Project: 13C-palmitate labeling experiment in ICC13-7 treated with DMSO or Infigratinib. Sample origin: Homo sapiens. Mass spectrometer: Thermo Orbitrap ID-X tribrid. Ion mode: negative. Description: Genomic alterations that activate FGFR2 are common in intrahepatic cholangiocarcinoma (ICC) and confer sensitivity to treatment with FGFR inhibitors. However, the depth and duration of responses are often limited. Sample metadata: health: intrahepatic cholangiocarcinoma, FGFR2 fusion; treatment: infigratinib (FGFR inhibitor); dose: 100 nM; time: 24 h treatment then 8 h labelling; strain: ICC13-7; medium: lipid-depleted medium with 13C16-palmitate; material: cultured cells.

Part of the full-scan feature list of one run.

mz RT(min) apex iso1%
173.009 16.10 5.3e5 13
175.016 16.10 4.7e5 18
144.975 16.10 1.4e5 -
176.019 16.10 1.2e5 4
140.012 16.13 1.5e6 -
130.023 16.13 1.0e5 -
173.009 16.14 5.5e5 1
105.000 16.14 3.8e5 -
173.009 16.18 5.5e5 1
175.016 16.18 5.3e5 -
177.023 16.18 1.3e5 -
116.929 16.18 1.2e5 -
129.019 16.18 1.2e5 -
112.052 16.18 1.1e5 -
98.967 16.20 1.3e5 -
134.895 16.20 1.2e5 -
173.009 16.21 4.7e5 1
100.986 16.21 2.9e5 -
129.019 16.21 1.2e5 -
174.013 16.21 9.1e4 7
94.981 16.24 1.6e6 0
78.959 16.24 8.6e5 -
175.043 16.25 4.0e5 6
144.975 16.25 1.4e5 -
116.929 16.25 1.2e5 -
76.970 16.27 6.7e5 -
177.023 16.29 8.6e4 -
173.009 16.33 3.6e5 -
100.986 16.33 3.2e5 -
175.016 16.33 3.1e5 -
144.975 16.33 1.5e5 -
116.929 16.33 1.2e5 -
78.959 16.35 7.8e5 -
76.970 16.35 7.1e5 -
175.043 16.35 4.2e5 -
304.061 16.35 2.6e5 14
105.000 16.36 3.8e5 -
100.986 16.40 3.2e5 1
116.929 16.40 1.4e5 -
140.012 16.42 1.1e6 3
